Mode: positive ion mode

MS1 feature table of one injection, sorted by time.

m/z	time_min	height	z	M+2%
665.661	16.38	4.2e1	-	-
689.662	16.38	3.8e1	-	-
612.623	16.38	3.5e1	-	-
139.987	16.38	3.1e1	-	-
450.398	16.38	1.8e1	-	-
593.577	16.39	6.8e1	-	-
603.562	16.39	6.0e1	-	-
628.570	16.39	5.7e1	-	-
569.580	16.39	5.0e1	-	-
575.520	16.39	4.4e1	-	-
640.589	16.39	4.3e1	-	-
599.534	16.39	3.0e1	-	-
145.958	16.39	1.9e1	-	-
574.530	16.40	7.0e1	-	-
556.567	16.40	3.9e1	-	-
696.635	16.40	3.4e1	-	-
544.491	16.40	3.3e1	-	-
699.634	16.40	2.6e1	-	-
136.022	16.40	2.5e1	-	-
530.461	16.40	2.5e1	-	-
470.464	16.40	2.5e1	-	-
140.995	16.40	2.0e1	-	-
182.972	16.40	1.9e1	-	-
499.499	16.40	1.6e1	-	-
581.578	16.41	6.8e1	-	-
615.566	16.41	4.4e1	-	-
533.486	16.41	2.9e1	-	-
111.521	16.41	1.4e1	-	-
619.599	16.41	5.9e1	-	-
704.700	16.41	3.9e1	-	-
528.541	16.41	3.0e1	-	-
483.469	16.41	1.8e1	-	-
729.701	16.41	1.6e1	-	-
462.842	16.41	1.3e1	-	-
644.611	16.42	6.9e1	-	-
579.560	16.42	6.5e1	-	-
510.497	16.42	6.0e1	-	-
692.688	16.42	5.4e1	-	-
686.663	16.42	4.4e1	-	-
734.770	16.42	3.0e1	-	-
503.428	16.42	2.2e1	-	-
746.728	16.42	2.0e1	-	-
393.299	16.42	2.0e1	-	-
571.486	16.42	1.9e1	-	-
688.656	16.43	5.3e1	-	-
589.555	16.43	5.0e1	-	-
563.539	16.43	4.3e1	-	-
516.439	16.43	2.4e1	-	-
681.704	16.43	2.0e1	-	-
526.532	16.44	7.0e1	-	-
574.538	16.44	5.9e1	-	-
583.583	16.44	4.9e1	-	-
570.581	16.44	4.3e1	-	-
555.562	16.44	4.1e1	-	-
698.651	16.44	2.8e1	-	-
1199.739	16.44	1.4e1	-	-
642.596	16.45	5.2e1	-	-
561.507	16.45	3.6e1	-	-
793.572	16.45	3.6e1	-	-
685.623	16.45	2.3e1	-	-
355.281	16.45	2.2e1	-	-
197.975	16.45	1.5e1	-	-
452.421	16.45	1.4e1	-	-
499.509	16.45	1.4e1	-	-
508.930	16.45	1.4e1	-	-
628.586	16.46	5.6e1	-	-
589.540	16.46	5.2e1	-	-
666.685	16.46	5.2e1	-	-
508.484	16.46	4.8e1	-	-
601.536	16.46	4.1e1	-	-
714.695	16.46	3.7e1	-	-
129.988	16.46	2.8e1	-	-
685.433	16.46	2.5e1	-	-
500.521	16.46	2.3e1	-	-
522.494	16.46	5.6e1	-	-
586.523	16.46	4.7e1	-	-
484.492	16.46	4.3e1	-	-
558.489	16.46	3.4e1	-	-
143.963	16.46	3.2e1	-	-
468.448	16.46	2.8e1	-	-
667.674	16.46	2.4e1	-	-
652.659	16.47	7.0e1	-	-
651.668	16.47	4.3e1	-	-
498.901	16.47	3.6e1	-	-
575.529	16.47	3.2e1	-	-
511.504	16.47	3.2e1	-	-
559.488	16.47	3.0e1	-	-
527.531	16.47	2.6e1	-	-
421.328	16.47	1.8e1	-	-
631.596	16.48	5.4e1	-	-
749.534	16.48	4.2e1	-	-
627.564	16.48	3.3e1	-	-
521.481	16.48	3.1e1	-	-
492.456	16.48	2.7e1	-	-
528.553	16.48	2.6e1	-	-
139.989	16.48	2.5e1	-	-
555.442	16.48	1.4e1	-	-
397.325	16.49	6.8e1	-	-
692.699	16.49	5.2e1	-	-
546.500	16.49	5.0e1	-	-
542.561	16.49	3.6e1	-	-
531.378	16.49	2.8e1	-	-
102.085	16.50	2.3e1	-	-
663.464	16.50	2.2e1	-	-
449.362	16.50	1.7e1	-	-
491.440	16.50	1.4e1	-	-
498.501	16.51	4.6e1	-	-
703.665	16.51	3.1e1	-	-
136.026	16.51	1.9e1	-	-
731.706	16.51	1.6e1	-	-
478.431	16.51	1.6e1	-	-
462.866	16.51	1.4e1	-	-
658.621	16.52	6.7e1	-	-
674.646	16.52	6.1e1	1	-
577.543	16.52	5.7e1	-	-
574.535	16.52	5.5e1	-	-
399.311	16.52	3.2e1	-	-
469.930	16.52	2.8e1	-	-
466.435	16.52	2.2e1	-	-
571.589	16.52	2.0e1	-	-
503.417	16.52	1.9e1	-	-
519.458	16.52	1.8e1	-	-
464.421	16.52	1.6e1	-	-
710.621	16.52	1.5e1	-	-
565.539	16.52	5.9e1	-	-
512.518	16.52	5.1e1	-	-
539.531	16.52	4.9e1	-	-
599.515	16.52	3.6e1	-	-
514.536	16.52	2.9e1	-	-
470.476	16.52	2.5e1	-	-
170.097	16.52	1.8e1	-	-
365.105	16.52	1.5e1	-	-
524.512	16.53	7.2e1	-	-
522.501	16.53	5.8e1	-	-
609.603	16.53	5.4e1	-	-
702.660	16.53	3.8e1	-	-
480.449	16.53	3.7e1	-	-
558.503	16.53	3.3e1	-	-
626.568	16.53	3.1e1	-	-
518.474	16.53	3.1e1	-	-
673.644	16.53	2.8e1	-	-
563.526	16.54	5.5e1	-	-
486.505	16.54	2.2e1	-	-
626.187	16.54	2.0e1	-	-
149.932	16.54	2.0e1	-	-
662.488	16.54	1.6e1	-	-
147.936	16.54	1.4e1	-	-
603.564	16.55	6.7e1	-	-
560.515	16.55	6.4e1	-	-
510.502	16.55	5.9e1	-	-
539.539	16.55	3.9e1	-	-
569.591	16.55	3.8e1	-	-
487.370	16.55	3.4e1	-	-
401.943	16.55	2.2e1	-	-
457.327	16.55	1.7e1	-	-
726.696	16.55	1.7e1	-	-
385.301	16.55	1.6e1	-	-
611.181	16.56	6.4e1	-	-
520.493	16.56	4.7e1	-	-
586.532	16.56	4.4e1	-	-
677.672	16.56	4.3e1	-	-
624.194	16.56	3.3e1	-	-
542.561	16.56	3.1e1	-	-
687.654	16.56	2.9e1	-	-
469.447	16.56	1.3e1	-	-
686.461	16.56	1.2e1	-	-
265.965	16.57	7.4e1	-	-
660.643	16.57	6.5e1	-	-
619.589	16.57	5.9e1	-	-
583.587	16.57	5.7e1	-	-
413.268	16.57	4.7e1	-	-
537.506	16.57	4.5e1	-	-
496.488	16.57	3.9e1	-	-
601.533	16.57	3.8e1	-	-
557.473	16.57	1.9e1	-	-
401.289	16.57	1.6e1	-	-
140.995	16.57	1.3e1	-	-
567.567	16.57	5.8e1	-	-
597.610	16.57	4.8e1	-	-
601.547	16.57	4.1e1	-	-
665.670	16.57	3.1e1	-	-
355.285	16.57	2.3e1	-	-
571.486	16.57	2.1e1	-	-
599.621	16.57	2.0e1	-	-
670.623	16.58	4.6e1	-	-
530.466	16.58	2.8e1	-	-
530.853	16.58	2.5e1	-	-
492.449	16.58	2.5e1	-	-
500.511	16.58	2.0e1	-	-
633.608	16.59	6.0e1	-	-
575.519	16.59	5.9e1	-	-
591.566	16.59	5.7e1	-	-
614.565	16.59	5.3e1	-	-
546.492	16.59	5.3e1	-	-
570.580	16.59	3.7e1	-	-
421.334	16.59	2.6e1	-	-
265.963	16.60	7.2e1	-	-
644.602	16.60	6.2e1	-	-
707.725	16.60	2.8e1	-	-
186.147	16.60	2.4e1	-	-
